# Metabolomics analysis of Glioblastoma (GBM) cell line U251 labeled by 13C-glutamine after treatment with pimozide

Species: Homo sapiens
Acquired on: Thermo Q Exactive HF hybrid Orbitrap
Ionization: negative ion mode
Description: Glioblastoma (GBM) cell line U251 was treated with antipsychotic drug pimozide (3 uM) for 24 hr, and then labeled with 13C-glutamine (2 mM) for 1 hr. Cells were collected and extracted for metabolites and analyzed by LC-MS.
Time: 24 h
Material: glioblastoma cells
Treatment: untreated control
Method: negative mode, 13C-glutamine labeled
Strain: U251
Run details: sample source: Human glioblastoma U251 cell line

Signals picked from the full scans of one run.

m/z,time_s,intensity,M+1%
532.936,76,1.8e5,-
203.994,76,1.8e5,-
546.092,76,1.7e5,-
131.060,76,1.7e5,-
297.108,77,1.0e6,-
281.956,77,8.2e5,-
119.073,77,3.7e5,-
285.950,77,2.7e5,-
155.874,77,2.1e5,-
297.930,77,1.9e5,-
417.067,77,1.6e5,-
183.848,77,1.7e5,-
179.056,78,2.3e5,-
213.079,78,1.7e5,-
261.026,78,3.9e5,-
159.078,78,3.1e5,-
219.098,78,8.9e5,-
269.054,78,4.9e5,-
271.052,78,1.9e5,-
751.551,78,1.7e5,-
759.127,78,1.5e6,31
726.032,78,6.0e5,14
208.084,78,5.2e5,-
748.017,78,4.2e5,-
280.020,78,3.8e5,-
817.086,78,2.5e5,-
163.025,78,2.4e5,-
723.071,78,2.0e5,119
283.008,78,1.6e5,-
196.976,78,1.6e5,-
182.043,78,1.5e6,-
116.072,78,1.0e6,-
196.038,78,8.4e5,-
220.017,78,7.4e5,-
693.591,78,6.8e5,53
258.038,78,4.2e5,-
610.087,78,2.6e5,31
198.036,78,2.5e5,-
185.057,78,2.4e5,-
752.550,78,1.9e5,-
260.088,78,2.1e5,-
636.044,78,4.5e5,-
722.571,78,3.9e5,-
696.041,78,2.7e5,-
665.023,78,2.3e5,62
719.582,78,2.2e5,-
302.533,78,1.6e5,-
165.040,78,1.6e5,-
657.035,79,1.2e6,48
644.030,79,6.0e5,27
657.537,79,4.9e5,122
633.034,79,1.9e5,-
703.987,79,1.6e5,-
191.020,79,2.3e5,-
686.517,79,1.8e5,-
636.545,79,1.7e5,-
701.989,79,3.5e5,-
228.010,79,7.3e5,-
222.044,79,4.2e5,-
230.007,79,3.1e5,-
236.012,79,2.8e5,-
237.061,79,2.2e5,-
255.976,79,1.9e5,-
240.002,79,1.5e6,-
743.973,79,5.6e5,28
189.971,79,4.2e5,-
249.991,79,3.7e5,-
167.989,79,2.0e5,-
241.999,79,5.0e5,-
279.121,79,4.4e5,-
284.137,79,3.6e5,-
202.072,79,2.5e5,-
658.536,79,2.4e5,-
688.535,79,2.4e5,-
715.993,79,1.7e5,-
299.098,80,2.3e5,-
717.011,80,2.0e5,-
200.000,80,1.9e5,-
191.105,80,6.0e5,-
171.043,80,5.4e5,-
297.960,80,3.6e5,-
275.978,80,1.7e5,-
234.015,80,8.2e5,-
745.971,80,4.0e5,-
255.996,80,3.4e5,-
299.957,80,2.4e5,-
250.860,81,2.9e5,-
251.988,81,1.6e5,-
271.021,81,2.0e5,-
328.804,81,3.6e5,-
200.805,81,2.7e5,-
325.947,81,2.2e5,-
159.860,81,2.2e5,-
164.957,81,7.7e5,-
330.801,81,5.2e5,-
190.928,81,3.1e5,-
267.988,81,2.6e5,-
203.799,81,2.5e5,-
275.053,81,2.5e5,-
330.753,81,2.2e5,-
